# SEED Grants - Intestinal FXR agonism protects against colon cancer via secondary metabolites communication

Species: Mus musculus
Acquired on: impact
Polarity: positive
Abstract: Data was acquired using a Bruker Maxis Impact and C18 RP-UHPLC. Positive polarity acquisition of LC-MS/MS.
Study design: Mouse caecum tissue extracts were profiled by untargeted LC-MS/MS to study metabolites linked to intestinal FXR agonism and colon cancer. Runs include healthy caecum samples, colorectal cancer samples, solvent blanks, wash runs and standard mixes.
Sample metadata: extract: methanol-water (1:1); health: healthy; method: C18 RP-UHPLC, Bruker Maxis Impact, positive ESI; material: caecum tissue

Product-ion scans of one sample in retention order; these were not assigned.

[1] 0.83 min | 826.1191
| m/z | rel. int. |
|---|---|
| 623.0307 | 13 |
| 622.0287 | 100 |
| 540.0068 | 2 |
| 205.0969 | 8 |
| 189.0737 | 3 |
| 188.0703 | 31 |
| 146.0596 | 2 |

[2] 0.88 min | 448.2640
| m/z | rel. int. |
|---|---|
| 448.2701 | 9 |
| 317.1700 | 10 |
| 279.0650 | 8 |
| 265.1414 | 35 |
| 243.0535 | 6 |
| 239.1393 | 9 |
| 229.1203 | 10 |
| 228.1645 | 5 |
| 225.1162 | 7 |
| 212.1252 | 7 |
| 188.0676 | 11 |
| 187.0686 | 6 |
| 186.1095 | 5 |
| 185.1384 | 13 |
| 184.1325 | 100 |
| 184.1004 | 9 |
| 159.0750 | 8 |
| 158.0592 | 7 |
| 146.0588 | 6 |
| 141.0593 | 5 |
| 138.1285 | 24 |
| 116.0713 | 11 |

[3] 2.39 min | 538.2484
| m/z | rel. int. |
|---|---|
| 521.2396 | 15 |
| 520.2451 | 11 |
| 403.1671 | 10 |
| 293.1121 | 9 |
| 292.1263 | 20 |
| 275.1025 | 18 |
| 274.1202 | 11 |
| 265.1226 | 21 |
| 264.1369 | 51 |
| 252.1342 | 11 |
| 248.1106 | 16 |
| 247.1089 | 100 |
| 246.1245 | 77 |
| 229.1210 | 49 |
| 219.1148 | 13 |
| 203.0895 | 9 |
| 202.1151 | 10 |
| 202.0858 | 35 |
| 183.1104 | 13 |
| 161.0733 | 11 |
| 156.0756 | 10 |
| 136.0752 | 61 |

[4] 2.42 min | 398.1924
| m/z | rel. int. |
|---|---|
| 398.1935 | 49 |
| 353.1798 | 8 |
| 352.1879 | 100 |
| 335.1812 | 9 |
| 334.1770 | 34 |
| 325.1736 | 9 |
| 319.1639 | 10 |
| 317.1581 | 11 |
| 316.1664 | 8 |
| 289.1544 | 6 |
| 253.1305 | 6 |
| 249.0876 | 6 |
| 239.1506 | 7 |
| 223.1010 | 11 |
| 222.0889 | 6 |
| 207.1258 | 15 |
| 159.0775 | 8 |
| 157.0962 | 8 |
| 136.0800 | 8 |
| 120.0836 | 6 |
| 110.0696 | 9 |
| 93.0455 | 7 |

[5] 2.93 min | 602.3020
| m/z | rel. int. |
|---|---|
| 585.2205 | 9 |
| 485.2242 | 13 |
| 482.1872 | 9 |
| 457.2081 | 15 |
| 442.2611 | 10 |
| 372.1415 | 100 |
| 353.1295 | 9 |
| 336.1195 | 11 |
| 321.1556 | 9 |
| 285.1049 | 12 |
| 244.0942 | 16 |
| 243.1330 | 10 |
| 243.0968 | 88 |
| 227.1048 | 13 |
| 216.1054 | 14 |
| 215.1362 | 25 |
| 215.1032 | 86 |
| 197.1283 | 10 |
| 169.0962 | 13 |
| 162.0907 | 15 |
| 139.0916 | 9 |
| 128.0679 | 13 |

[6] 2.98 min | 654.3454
| m/z | rel. int. |
|---|---|
| 654.3464 | 3 |
| 417.2278 | 3 |
| 416.2202 | 21 |
| 415.2189 | 100 |
| 397.2052 | 8 |
| 369.2168 | 3 |
| 318.1678 | 6 |
| 302.1349 | 7 |
| 285.1263 | 5 |
| 284.1233 | 42 |
| 261.1463 | 5 |
| 256.1292 | 7 |
| 244.1346 | 3 |
| 243.1353 | 16 |
| 240.1339 | 8 |
| 213.1406 | 4 |
| 212.1400 | 34 |
| 195.1107 | 5 |
| 187.0727 | 8 |
| 155.0817 | 20 |
| 141.0661 | 3 |
| 113.0700 | 4 |

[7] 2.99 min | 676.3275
| m/z | rel. int. |
|---|---|
| 676.3254 | 100 |
| 674.2455 | 3 |
| 633.2800 | 7 |
| 600.1900 | 3 |
| 564.2523 | 8 |
| 563.2411 | 35 |
| 536.2709 | 4 |
| 534.2184 | 3 |
| 526.6853 | 2 |
| 520.2074 | 3 |
| 517.2441 | 3 |
| 503.1253 | 3 |
| 481.2395 | 3 |
| 400.1817 | 3 |
| 335.1037 | 3 |
| 300.1449 | 4 |
| 266.1949 | 3 |
| 211.1352 | 4 |
| 203.0920 | 3 |
| 187.1061 | 3 |
| 116.0659 | 3 |
| 112.1123 | 3 |

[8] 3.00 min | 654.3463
| m/z | rel. int. |
|---|---|
| 524.2671 | 3 |
| 463.1872 | 3 |
| 417.2203 | 5 |
| 416.2214 | 24 |
| 415.2180 | 100 |
| 398.2101 | 2 |
| 397.2094 | 8 |
| 318.1685 | 4 |
| 302.1339 | 12 |
| 285.1281 | 4 |
| 284.1244 | 43 |
| 261.1429 | 5 |
| 257.1272 | 2 |
| 256.1297 | 9 |
| 243.1330 | 10 |
| 240.1345 | 13 |
| 212.1391 | 33 |
| 187.0721 | 9 |
| 159.0760 | 3 |
| 155.0813 | 22 |
| 132.1030 | 3 |
| 113.0696 | 4 |

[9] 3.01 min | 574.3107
| m/z | rel. int. |
|---|---|
| 551.2490 | 16 |
| 542.2653 | 11 |
| 533.2706 | 11 |
| 531.2903 | 11 |
| 417.2397 | 14 |
| 361.1678 | 11 |
| 354.0952 | 11 |
| 346.2026 | 11 |
| 329.1800 | 17 |
| 302.1514 | 39 |
| 299.1355 | 11 |
| 245.1319 | 32 |
| 217.1368 | 100 |
| 213.1205 | 12 |
| 200.1050 | 18 |
| 199.1874 | 11 |
| 198.0852 | 15 |
| 172.1138 | 34 |
| 171.1141 | 12 |
| 143.1165 | 16 |
| 104.0523 | 12 |
| 98.0986 | 16 |

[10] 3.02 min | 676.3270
| m/z | rel. int. |
|---|---|
| 676.3251 | 100 |
| 633.2665 | 4 |
| 564.2449 | 11 |
| 563.2465 | 25 |
| 558.2768 | 3 |
| 545.2270 | 4 |
| 536.2703 | 3 |
| 520.1937 | 4 |
| 517.2308 | 4 |
| 513.1290 | 2 |
| 434.2034 | 4 |
| 434.1314 | 2 |
| 391.1662 | 3 |
| 362.9693 | 2 |
| 313.1184 | 2 |
| 285.1815 | 2 |
| 223.1433 | 2 |
| 204.0833 | 4 |
| 184.1126 | 2 |
| 181.0900 | 2 |
| 167.0804 | 2 |
| 143.0812 | 2 |

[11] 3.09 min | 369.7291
| m/z | rel. int. |
|---|---|
| 367.2130 | 16 |
| 297.1365 | 11 |
| 296.1347 | 64 |
| 293.1558 | 8 |
| 290.1630 | 11 |
| 278.1251 | 22 |
| 268.1367 | 15 |
| 251.1501 | 8 |
| 234.0948 | 9 |
| 223.1549 | 24 |
| 195.0889 | 38 |
| 179.1199 | 9 |
| 178.1328 | 12 |
| 178.0606 | 26 |
| 167.0939 | 41 |
| 164.1172 | 23 |
| 144.0787 | 9 |
| 136.0762 | 9 |
| 128.1043 | 9 |
| 122.0702 | 15 |
| 110.0709 | 100 |
| 86.0970 | 10 |

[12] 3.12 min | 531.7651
| m/z | rel. int. |
|---|---|
| 386.2230 | 12 |
| 385.2202 | 100 |
| 368.1874 | 16 |
| 313.2357 | 20 |
| 297.1192 | 10 |
| 283.1577 | 16 |
| 277.1185 | 9 |
| 276.1340 | 9 |
| 270.1972 | 8 |
| 269.1591 | 10 |
| 253.1674 | 11 |
| 231.1116 | 29 |
| 229.1522 | 7 |
| 225.1700 | 26 |
| 210.1614 | 9 |
| 171.1183 | 11 |
| 166.0854 | 28 |
| 159.0792 | 8 |
| 120.0848 | 13 |
| 116.0714 | 9 |
| 110.0687 | 8 |
| 101.0715 | 13 |

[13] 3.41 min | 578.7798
| m/z | rel. int. |
|---|---|
| 467.1771 | 6 |
| 399.1815 | 6 |
| 351.2038 | 7 |
| 331.1607 | 6 |
| 314.1368 | 8 |
| 313.1520 | 7 |
| 311.1393 | 16 |
| 304.1138 | 18 |
| 298.1380 | 7 |
| 297.1109 | 13 |
| 286.1023 | 23 |
| 283.1456 | 45 |
| 255.0972 | 7 |
| 237.1216 | 7 |
| 218.1192 | 10 |
| 217.1182 | 100 |
| 217.0827 | 14 |
| 201.1228 | 8 |
| 199.1078 | 10 |
| 173.1266 | 11 |
| 136.0745 | 44 |
| 120.0803 | 44 |

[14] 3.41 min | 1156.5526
| m/z | rel. int. |
|---|---|
| 1156.5521 | 100 |
| 1139.5404 | 8 |
| 941.4458 | 23 |
| 940.4410 | 35 |
| 924.4095 | 8 |
| 923.4242 | 10 |
| 922.4330 | 13 |
| 827.4037 | 14 |
| 826.3975 | 34 |
| 808.3915 | 13 |
| 728.3376 | 11 |
| 727.3268 | 26 |
| 710.3167 | 9 |
| 709.3209 | 23 |
| 699.3336 | 12 |
| 614.2438 | 15 |
| 596.2385 | 9 |
| 527.2110 | 11 |
| 331.1609 | 15 |
| 304.1113 | 8 |
| 283.1444 | 10 |
| 217.1181 | 22 |

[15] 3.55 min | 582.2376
| m/z | rel. int. |
|---|---|
| 579.3658 | 4 |
| 528.2354 | 3 |
| 516.2584 | 3 |
| 404.0118 | 3 |
| 356.1198 | 4 |
| 264.1558 | 4 |
| 234.1254 | 3 |
| 215.1343 | 4 |
| 213.1601 | 4 |
| 213.1241 | 4 |
| 212.1372 | 19 |
| 211.1342 | 100 |
| 210.1283 | 14 |
| 198.1250 | 5 |
| 197.1192 | 17 |
| 196.1122 | 6 |
| 183.1527 | 4 |
| 173.1283 | 10 |
| 156.1010 | 3 |
| 156.0760 | 4 |
| 130.0849 | 4 |
| 117.0740 | 3 |

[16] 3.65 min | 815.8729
| m/z | rel. int. |
|---|---|
| 637.2988 | 20 |
| 636.2636 | 60 |
| 619.2322 | 32 |
| 527.2019 | 16 |
| 490.1935 | 18 |
| 462.1963 | 20 |
| 375.2403 | 22 |
| 374.2422 | 36 |
| 345.1321 | 21 |
| 327.1309 | 35 |
| 311.1407 | 18 |
| 310.1364 | 46 |
| 262.1588 | 17 |
| 261.1590 | 100 |
| 244.0920 | 20 |
| 234.1671 | 16 |
| 233.1646 | 64 |
| 213.0880 | 17 |
| 147.0785 | 48 |
| 136.0766 | 68 |
| 130.0511 | 33 |
| 120.0814 | 22 |

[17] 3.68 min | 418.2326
| m/z | rel. int. |
|---|---|
| 418.2323 | 67 |
| 321.1785 | 24 |
| 296.1633 | 7 |
| 295.1612 | 31 |
| 294.1565 | 100 |
| 293.1501 | 19 |
| 251.1030 | 7 |
| 250.1620 | 11 |
| 249.1611 | 44 |
| 248.1535 | 6 |
| 247.1433 | 16 |
| 235.1049 | 11 |
| 224.1200 | 7 |
| 205.0972 | 8 |
| 194.0820 | 7 |
| 193.0947 | 48 |
| 187.0828 | 7 |
| 181.0999 | 6 |
| 180.1025 | 15 |
| 179.0961 | 6 |
| 170.0611 | 6 |
| 166.0873 | 12 |

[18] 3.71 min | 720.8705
| m/z | rel. int. |
|---|---|
| 699.3403 | 8 |
| 646.2798 | 9 |
| 632.2853 | 8 |
| 622.0266 | 19 |
| 567.2936 | 10 |
| 558.2359 | 16 |
| 546.4817 | 9 |
| 546.2734 | 9 |
| 491.2765 | 8 |
| 466.2481 | 8 |
| 465.2434 | 13 |
| 458.1922 | 8 |
| 438.2376 | 10 |
| 435.2174 | 9 |
| 394.1877 | 8 |
| 350.1394 | 8 |
| 280.1369 | 10 |
| 279.1369 | 100 |
| 268.1113 | 9 |
| 215.1397 | 10 |
| 124.0749 | 11 |
| 110.0721 | 18 |

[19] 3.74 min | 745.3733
| m/z | rel. int. |
|---|---|
| 745.3808 | 9 |
| 648.3392 | 6 |
| 647.3334 | 12 |
| 534.2498 | 20 |
| 532.2779 | 9 |
| 517.2383 | 7 |
| 514.2670 | 13 |
| 432.2314 | 7 |
| 431.2294 | 19 |
| 420.2083 | 16 |
| 412.1873 | 7 |
| 319.1571 | 9 |
| 318.1463 | 8 |
| 304.1700 | 7 |
| 303.1687 | 24 |
| 276.1794 | 17 |
| 275.1763 | 100 |
| 207.1144 | 7 |
| 163.0947 | 8 |
| 162.0901 | 60 |
| 136.0772 | 11 |
| 112.1112 | 17 |

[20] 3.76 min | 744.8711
| m/z | rel. int. |
|---|---|
| 744.8691 | 9 |
| 728.3119 | 9 |
| 702.8620 | 8 |
| 647.3409 | 9 |
| 626.3185 | 18 |
| 535.2543 | 9 |
| 534.2508 | 15 |
| 484.3024 | 10 |
| 448.1771 | 11 |
| 431.2242 | 13 |
| 420.2085 | 17 |
| 319.1536 | 14 |
| 304.1721 | 11 |
| 303.1691 | 36 |
| 276.1742 | 20 |
| 275.1743 | 100 |
| 275.1375 | 10 |
| 204.1384 | 9 |
| 169.0659 | 8 |
| 162.0917 | 51 |
| 159.0905 | 9 |
| 136.0786 | 9 |

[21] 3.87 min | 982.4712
| m/z | rel. int. |
|---|---|
| 798.4041 | 13 |
| 797.4006 | 44 |
| 759.3493 | 6 |
| 694.3162 | 8 |
| 684.3181 | 6 |
| 668.3586 | 6 |
| 500.2722 | 12 |
| 474.2261 | 22 |
| 473.2230 | 100 |
| 455.2171 | 9 |
| 413.1681 | 6 |
| 387.1882 | 10 |
| 357.1469 | 6 |
| 356.1439 | 38 |
| 298.1414 | 15 |
| 272.1585 | 6 |
| 254.1506 | 6 |
| 247.1272 | 10 |
| 229.1182 | 18 |
| 227.1031 | 40 |
| 215.1389 | 10 |
| 199.1090 | 13 |

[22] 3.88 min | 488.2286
| m/z | rel. int. |
|---|---|
| 184.1065 | 13 |
| 183.1024 | 100 |
| 182.0959 | 10 |

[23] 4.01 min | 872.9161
| m/z | rel. int. |
|---|---|
| 863.3942 | 12 |
| 750.3428 | 12 |
| 749.3419 | 29 |
| 743.8369 | 11 |
| 618.2494 | 12 |
| 537.3881 | 17 |
| 507.2252 | 13 |
| 491.1941 | 11 |
| 490.1912 | 27 |
| 472.1747 | 13 |
| 374.2443 | 36 |
| 327.1284 | 31 |
| 292.1293 | 25 |
| 261.1592 | 100 |
| 260.1624 | 32 |
| 244.1336 | 16 |
| 243.1337 | 53 |
| 242.1506 | 49 |
| 233.1633 | 56 |
| 213.0868 | 14 |
| 136.0763 | 66 |
| 120.0797 | 16 |

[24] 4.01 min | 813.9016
| m/z | rel. int. |
|---|---|
| 807.4212 | 13 |
| 806.4211 | 33 |
| 805.4172 | 100 |
| 777.4308 | 25 |
| 696.3632 | 19 |
| 692.3450 | 29 |
| 674.3052 | 14 |
| 586.2971 | 16 |
| 565.3117 | 16 |
| 482.2008 | 15 |
| 382.2064 | 23 |
| 354.1396 | 22 |
| 326.1951 | 14 |
| 325.1858 | 19 |
| 317.1571 | 13 |
| 297.1927 | 12 |
| 262.1193 | 29 |
| 212.1026 | 48 |
| 189.0698 | 26 |
| 177.1047 | 16 |
| 161.0725 | 14 |
| 120.0815 | 13 |

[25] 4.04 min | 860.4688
| m/z | rel. int. |
|---|---|
| 782.4727 | 24 |
| 730.8854 | 11 |
| 669.3916 | 21 |
| 610.3030 | 10 |
| 555.3492 | 51 |
| 447.2391 | 13 |
| 408.2224 | 10 |
| 357.2495 | 19 |
| 350.1519 | 11 |
| 328.1615 | 14 |
| 322.1524 | 24 |
| 313.1543 | 13 |
| 295.1400 | 11 |
| 294.1789 | 13 |
| 261.1592 | 29 |
| 245.1700 | 18 |
| 244.1653 | 67 |
| 234.1666 | 17 |
| 233.1655 | 48 |
| 160.0960 | 14 |
| 159.0921 | 100 |
| 120.0794 | 13 |

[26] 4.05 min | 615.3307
| m/z | rel. int. |
|---|---|
| 537.3790 | 5 |
| 536.4339 | 4 |
| 536.3740 | 30 |
| 535.3757 | 100 |
| 518.4355 | 4 |
| 518.3679 | 15 |
| 517.3647 | 34 |
| 500.3646 | 6 |
| 499.3572 | 6 |
| 482.3404 | 6 |
| 481.3436 | 5 |
| 451.1688 | 4 |
| 358.1712 | 4 |
| 335.2388 | 4 |
| 257.1281 | 3 |
| 229.1372 | 5 |
| 226.1166 | 5 |
| 213.1239 | 5 |
| 197.1183 | 6 |
| 147.1067 | 4 |
| 130.0837 | 5 |
| 129.1025 | 5 |

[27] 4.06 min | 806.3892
| m/z | rel. int. |
|---|---|
| 774.3460 | 21 |
| 773.8425 | 31 |
| 773.3463 | 50 |
| 719.3698 | 21 |
| 457.2291 | 18 |
| 439.2180 | 19 |
| 375.2369 | 20 |
| 361.1881 | 16 |
| 344.1450 | 77 |
| 326.1337 | 19 |
| 310.2105 | 19 |
| 298.1387 | 23 |
| 247.1442 | 23 |
| 245.0776 | 100 |
| 227.1736 | 16 |
| 227.0651 | 22 |
| 219.1498 | 29 |
| 217.0822 | 16 |
| 215.1384 | 36 |
| 199.0730 | 16 |
| 187.1439 | 43 |
| 120.0802 | 27 |

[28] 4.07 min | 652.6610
| m/z | rel. int. |
|---|---|
| 579.2563 | 18 |
| 572.3718 | 21 |
| 554.3598 | 19 |
| 484.2527 | 22 |
| 483.1990 | 28 |
| 482.1969 | 100 |
| 464.1900 | 23 |
| 425.1843 | 24 |
| 382.2117 | 33 |
| 365.1848 | 26 |
| 354.1481 | 28 |
| 345.1488 | 22 |
| 325.1862 | 45 |
| 262.1214 | 23 |
| 239.1131 | 31 |
| 219.1332 | 62 |
| 216.0969 | 26 |
| 212.1023 | 99 |
| 183.1034 | 25 |
| 166.0926 | 16 |
| 120.0797 | 38 |
| 113.0692 | 17 |

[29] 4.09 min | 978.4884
| m/z | rel. int. |
|---|---|
| 978.4787 | 9 |
| 919.4410 | 10 |
| 915.4066 | 8 |
| 807.4208 | 12 |
| 807.3607 | 8 |
| 806.4262 | 33 |
| 805.4186 | 100 |
| 777.4380 | 9 |
| 692.3314 | 25 |
| 664.3276 | 10 |
| 569.2722 | 9 |
| 482.1927 | 11 |
| 434.2313 | 8 |
| 425.1772 | 14 |
| 374.2454 | 9 |
| 354.1451 | 8 |
| 325.1909 | 9 |
| 317.1386 | 8 |
| 261.1566 | 18 |
| 233.1641 | 10 |
| 219.1357 | 14 |
| 216.1042 | 10 |

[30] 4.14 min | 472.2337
| m/z | rel. int. |
|---|---|
| 184.1057 | 13 |
| 183.1025 | 100 |
| 182.0962 | 10 |

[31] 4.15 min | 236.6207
| m/z | rel. int. |
|---|---|
| 202.0809 | 2 |
| 200.0739 | 4 |
| 199.0732 | 16 |
| 198.0676 | 4 |
| 185.1084 | 3 |
| 184.1070 | 17 |
| 183.1021 | 100 |
| 182.0961 | 19 |
| 181.0881 | 7 |
| 175.0540 | 3 |
| 174.0547 | 4 |
| 172.0751 | 3 |
| 169.0857 | 3 |
| 168.0772 | 3 |
| 167.0800 | 10 |
| 166.0758 | 33 |
| 165.0689 | 11 |
| 162.0537 | 6 |
| 158.0586 | 3 |
| 152.0663 | 3 |
| 146.0615 | 4 |
| 131.0724 | 3 |

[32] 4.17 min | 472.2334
| m/z | rel. int. |
|---|---|
| 184.1057 | 14 |
| 183.1023 | 100 |
| 182.0958 | 14 |

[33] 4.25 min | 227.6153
| m/z | rel. int. |
|---|---|
| 199.0739 | 24 |
| 184.1035 | 22 |
| 183.1033 | 100 |
| 182.0953 | 8 |
| 181.0884 | 21 |
| 170.0932 | 7 |
| 167.0853 | 7 |
| 166.0775 | 27 |
| 152.0625 | 6 |
| 147.0659 | 6 |
| 144.0478 | 8 |
| 143.0745 | 13 |
| 116.0502 | 16 |
| 111.0218 | 5 |
| 95.9650 | 8 |
| 89.0430 | 9 |

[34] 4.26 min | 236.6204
| m/z | rel. int. |
|---|---|
| 199.0738 | 14 |
| 185.1108 | 2 |
| 184.1076 | 19 |
| 183.1023 | 100 |
| 182.0968 | 13 |
| 181.0874 | 10 |
| 180.0829 | 2 |
| 174.0531 | 3 |
| 172.0392 | 10 |
| 167.0808 | 7 |
| 166.0752 | 17 |
| 146.0595 | 4 |
| 144.0437 | 6 |
| 142.0743 | 2 |
| 116.0490 | 5 |
| 92.0532 | 2 |

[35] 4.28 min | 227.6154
| m/z | rel. int. |
|---|---|
| 221.0777 | 6 |
| 200.0822 | 10 |
| 199.0721 | 9 |
| 184.1076 | 22 |
| 183.1014 | 100 |
| 182.0941 | 21 |
| 181.0867 | 16 |
| 172.0354 | 13 |
| 169.0954 | 6 |
| 167.0870 | 9 |
| 166.0762 | 20 |
| 165.0692 | 28 |
| 163.0626 | 5 |
| 156.0450 | 11 |
| 148.9714 | 7 |
| 145.0485 | 7 |
| 121.0815 | 8 |
| 120.0512 | 6 |
| 118.0632 | 9 |
| 100.1103 | 5 |
| 95.0268 | 6 |
| 92.8966 | 6 |

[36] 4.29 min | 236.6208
| m/z | rel. int. |
|---|---|
| 200.0720 | 2 |
| 199.0732 | 14 |
| 198.0666 | 4 |
| 184.1087 | 17 |
| 183.1025 | 100 |
| 182.0947 | 18 |
| 181.0855 | 9 |
| 180.0810 | 6 |
| 174.0505 | 4 |
| 172.0381 | 7 |
| 169.0883 | 3 |
| 168.0794 | 3 |
| 167.0805 | 11 |
| 166.0747 | 23 |
| 165.0674 | 4 |
| 162.0513 | 3 |
| 158.0575 | 4 |
| 157.0841 | 3 |
| 146.0621 | 5 |
| 144.0450 | 7 |
| 129.0572 | 3 |
| 116.0505 | 13 |

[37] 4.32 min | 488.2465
| m/z | rel. int. |
|---|---|
| 488.2473 | 100 |
| 486.3074 | 8 |
| 485.3101 | 17 |
| 471.2385 | 6 |
| 470.2348 | 18 |
| 369.1808 | 6 |
| 353.2526 | 4 |
| 311.2013 | 12 |
| 275.1796 | 4 |
| 238.0790 | 5 |
| 237.0786 | 10 |
| 212.0703 | 5 |
| 210.1423 | 8 |
| 198.1188 | 5 |
| 197.1224 | 16 |
| 184.0445 | 4 |
| 183.1020 | 22 |
| 182.0968 | 5 |
| 172.0434 | 18 |
| 145.1037 | 4 |
| 126.0370 | 5 |
| 93.0662 | 4 |

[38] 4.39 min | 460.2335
| m/z | rel. int. |
|---|---|
| 460.2321 | 3 |
| 211.1332 | 2 |
| 198.1216 | 15 |
| 197.1179 | 100 |
| 196.1120 | 12 |
| 184.1062 | 3 |
| 183.1020 | 19 |
| 182.0948 | 4 |
| 174.1124 | 4 |

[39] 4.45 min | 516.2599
| m/z | rel. int. |
|---|---|
| 514.2749 | 5 |
| 496.3065 | 4 |
| 346.1776 | 4 |
| 338.2572 | 6 |
| 337.2525 | 4 |
| 295.2115 | 5 |
| 267.1818 | 4 |
| 241.1533 | 6 |
| 227.1325 | 9 |
| 226.1018 | 5 |
| 212.1357 | 13 |
| 211.1340 | 100 |
| 211.0997 | 16 |
| 210.1291 | 8 |
| 198.1228 | 9 |
| 197.1181 | 15 |
| 196.1099 | 10 |
| 184.1109 | 4 |
| 183.1028 | 15 |
| 157.1000 | 5 |
| 147.1136 | 5 |
| 130.0869 | 6 |

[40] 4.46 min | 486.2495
| m/z | rel. int. |
|---|---|
| 198.1214 | 16 |
| 197.1182 | 100 |
| 196.1118 | 11 |

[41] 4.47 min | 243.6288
| m/z | rel. int. |
|---|---|
| 198.1212 | 9 |
| 197.1186 | 36 |
| 196.1126 | 6 |
| 184.1063 | 15 |
| 183.1022 | 100 |
| 182.0963 | 20 |
| 181.0881 | 5 |
| 171.1004 | 2 |
| 166.0737 | 2 |
| 163.0623 | 2 |
| 146.0604 | 3 |

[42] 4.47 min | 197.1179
| m/z | rel. int. |
|---|---|
| 197.1178 | 100 |
| 195.1019 | 9 |
| 194.0948 | 4 |
| 182.0950 | 52 |
| 181.0833 | 20 |
| 168.0909 | 7 |
| 167.0812 | 5 |
| 166.0758 | 15 |
| 165.0663 | 3 |
| 156.0915 | 7 |
| 155.0836 | 69 |
| 154.0758 | 17 |
| 153.0683 | 10 |
| 152.0879 | 2 |
| 139.0566 | 3 |
| 129.0901 | 3 |
| 128.1011 | 3 |
| 128.0578 | 5 |
| 118.9423 | 3 |
| 108.0385 | 5 |
| 107.0502 | 3 |
| 91.0550 | 3 |

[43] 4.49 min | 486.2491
| m/z | rel. int. |
|---|---|
| 198.1216 | 12 |
| 197.1180 | 100 |
| 196.1119 | 14 |

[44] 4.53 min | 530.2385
| m/z | rel. int. |
|---|---|
| 492.3242 | 3 |
| 488.2408 | 8 |
| 412.2519 | 5 |
| 411.2479 | 14 |
| 409.1743 | 4 |
| 372.1722 | 3 |
| 371.2550 | 5 |
| 363.2207 | 4 |
| 343.2340 | 3 |
| 285.1247 | 3 |
| 239.1272 | 3 |
| 226.1140 | 15 |
| 225.1138 | 100 |
| 224.1090 | 8 |
| 206.0785 | 3 |
| 197.1148 | 7 |
| 184.1084 | 6 |
| 184.0851 | 6 |
| 183.1034 | 21 |
| 182.0938 | 4 |
| 159.0911 | 4 |
| 142.9379 | 31 |

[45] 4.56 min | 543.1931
| m/z | rel. int. |
|---|---|
| 543.1959 | 63 |
| 527.1838 | 6 |
| 526.1920 | 21 |
| 525.1838 | 77 |
| 464.2437 | 6 |
| 463.2384 | 42 |
| 447.2179 | 7 |
| 446.2286 | 27 |
| 445.2275 | 100 |
| 443.1864 | 6 |
| 428.2182 | 16 |
| 427.2158 | 81 |
| 425.1720 | 11 |
| 423.1618 | 9 |
| 410.2090 | 6 |
| 409.2130 | 8 |
| 407.1608 | 6 |
| 293.2164 | 6 |
| 237.1109 | 5 |
| 187.1516 | 5 |
| 183.1044 | 24 |
| 120.0830 | 6 |

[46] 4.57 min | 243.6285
| m/z | rel. int. |
|---|---|
| 200.1065 | 9 |
| 198.1221 | 13 |
| 197.1184 | 74 |
| 196.1109 | 15 |
| 195.1036 | 2 |
| 184.1062 | 15 |
| 183.1028 | 100 |
| 182.0961 | 23 |
| 181.0872 | 9 |
| 180.0785 | 2 |
| 174.0573 | 3 |
| 172.0382 | 17 |
| 170.0769 | 7 |
| 164.0732 | 2 |
| 163.0625 | 3 |
| 155.0800 | 4 |
| 154.0734 | 2 |
| 146.0583 | 4 |
| 144.0447 | 11 |
| 116.0514 | 4 |
| 99.0625 | 6 |
| 91.0471 | 8 |

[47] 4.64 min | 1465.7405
| m/z | rel. int. |
|---|---|
| 977.4968 | 3 |
| 880.5316 | 6 |
| 879.5275 | 11 |
| 799.5726 | 3 |
| 783.5707 | 4 |
| 782.5645 | 13 |
| 781.5601 | 25 |
| 391.2846 | 6 |
| 375.2801 | 3 |
| 374.2769 | 24 |
| 373.2735 | 100 |
| 356.2660 | 6 |
| 355.2632 | 24 |

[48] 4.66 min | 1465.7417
| m/z | rel. int. |
|---|---|
| 977.4954 | 3 |
| 880.5294 | 5 |
| 879.5283 | 12 |
| 799.5687 | 2 |
| 783.5667 | 2 |
| 782.5641 | 10 |
| 781.5588 | 24 |
| 391.2845 | 5 |
| 375.2809 | 3 |
| 374.2763 | 23 |
| 373.2736 | 100 |
| 356.2655 | 6 |
| 355.2628 | 25 |

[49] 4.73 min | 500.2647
| m/z | rel. int. |
|---|---|
| 500.2642 | 18 |
| 212.1372 | 15 |
| 211.1338 | 100 |
| 210.1278 | 11 |
| 198.1214 | 6 |
| 197.1181 | 43 |
| 196.1119 | 6 |

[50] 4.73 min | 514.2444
| m/z | rel. int. |
|---|---|
| 226.1168 | 14 |
| 225.1130 | 100 |
| 224.1070 | 9 |
| 184.1027 | 4 |
| 184.0871 | 6 |
| 183.1024 | 29 |
| 182.0959 | 4 |

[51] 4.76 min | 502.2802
| m/z | rel. int. |
|---|---|
| 502.2812 | 36 |
| 500.3426 | 2 |
| 500.2670 | 4 |
| 487.2556 | 3 |
| 373.2698 | 2 |
| 355.2599 | 2 |
| 212.1374 | 11 |
| 212.1002 | 19 |
| 211.1341 | 61 |
| 211.0974 | 100 |
| 210.1275 | 8 |
| 210.0916 | 5 |
| 198.1212 | 12 |
| 197.1181 | 67 |
| 196.1116 | 12 |
| 184.0862 | 5 |
| 183.1023 | 9 |

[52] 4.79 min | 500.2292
| m/z | rel. int. |
|---|---|
| 213.1386 | 2 |
| 212.1378 | 22 |
| 212.1015 | 9 |
| 211.1339 | 100 |
| 211.0968 | 74 |
| 210.1276 | 5 |
| 210.0912 | 7 |
| 198.1203 | 2 |
| 197.1196 | 17 |
| 196.1129 | 3 |
| 184.0861 | 4 |
| 183.1028 | 8 |

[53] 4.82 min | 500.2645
| m/z | rel. int. |
|---|---|
| 500.2653 | 7 |
| 212.1371 | 15 |
| 211.1337 | 100 |
| 211.0983 | 4 |
| 210.1274 | 10 |
| 197.1179 | 15 |
| 196.1112 | 4 |

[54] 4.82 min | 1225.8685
| m/z | rel. int. |
|---|---|
| 818.5848 | 4 |
| 817.5811 | 7 |
| 409.2941 | 4 |
| 392.2871 | 5 |
| 391.2838 | 19 |
| 375.2797 | 3 |
| 374.2771 | 24 |
| 373.2735 | 100 |
| 357.2693 | 3 |
| 356.2658 | 19 |
| 355.2629 | 74 |
| 337.2523 | 6 |

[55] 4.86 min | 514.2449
| m/z | rel. int. |
|---|---|
| 226.1153 | 14 |
| 225.1132 | 100 |
| 224.1073 | 7 |
| 184.1016 | 5 |
| 184.0866 | 7 |
| 183.1019 | 28 |
| 182.0966 | 3 |

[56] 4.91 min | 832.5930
| m/z | rel. int. |
|---|---|
| 502.3127 | 4 |
| 447.2717 | 15 |
| 430.2640 | 10 |
| 429.2610 | 100 |
| 427.2503 | 13 |
| 425.3054 | 5 |
| 424.3058 | 16 |
| 408.2841 | 12 |
| 407.2805 | 43 |
| 391.2772 | 4 |
| 390.2715 | 18 |
| 389.2675 | 63 |
| 373.2708 | 23 |
| 372.2615 | 12 |
| 371.2580 | 53 |
| 355.2630 | 16 |
| 354.2516 | 23 |
| 353.2464 | 79 |
| 335.2358 | 16 |
| 307.2398 | 4 |
| 271.1687 | 6 |
| 245.1526 | 4 |

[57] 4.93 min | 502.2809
| m/z | rel. int. |
|---|---|
| 502.2811 | 61 |
| 487.2575 | 4 |
| 212.1370 | 12 |
| 212.0989 | 5 |
| 211.1331 | 82 |
| 211.0984 | 21 |
| 210.1274 | 12 |
| 198.1213 | 11 |
| 197.1182 | 100 |
| 196.1126 | 11 |

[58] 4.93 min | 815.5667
| m/z | rel. int. |
|---|---|
| 468.1574 | 13 |
| 447.2726 | 19 |
| 429.2550 | 10 |
| 408.2805 | 13 |
| 407.2758 | 38 |
| 407.2110 | 10 |
| 393.2244 | 13 |
| 390.2663 | 10 |
| 389.2643 | 43 |
| 373.2585 | 10 |
| 372.2632 | 23 |
| 371.2570 | 81 |
| 357.2820 | 10 |
| 356.2625 | 24 |
| 355.2632 | 21 |
| 354.2462 | 19 |
| 353.2472 | 100 |
| 335.2351 | 14 |
| 325.2535 | 14 |
| 231.1803 | 11 |
| 197.0930 | 11 |
| 129.1009 | 12 |

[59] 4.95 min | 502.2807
| m/z | rel. int. |
|---|---|
| 502.2802 | 11 |
| 500.2691 | 2 |
| 479.2137 | 2 |
| 461.2002 | 2 |
| 425.1782 | 3 |
| 413.2696 | 3 |
| 371.2613 | 2 |
| 213.1068 | 3 |
| 212.1385 | 4 |
| 212.1013 | 25 |
| 211.1333 | 16 |
| 211.0979 | 100 |
| 210.0901 | 8 |
| 197.1180 | 20 |
| 196.1122 | 4 |
| 184.0873 | 8 |
| 183.1041 | 12 |

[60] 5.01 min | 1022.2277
| m/z | rel. int. |
|---|---|
| 741.4611 | 6 |
| 651.3811 | 6 |
| 611.3837 | 8 |
| 533.3203 | 5 |
| 499.2784 | 8 |
| 498.2827 | 9 |
| 481.2766 | 7 |
| 480.2786 | 9 |
| 463.2694 | 13 |
| 462.2940 | 10 |
| 462.2687 | 9 |
| 429.2202 | 6 |
| 392.2831 | 8 |
| 391.2811 | 40 |
| 374.2796 | 16 |
| 373.2717 | 100 |
| 356.2625 | 27 |
| 355.2631 | 65 |
| 337.2466 | 21 |
| 299.1252 | 6 |
| 204.0865 | 10 |
| 159.1137 | 12 |
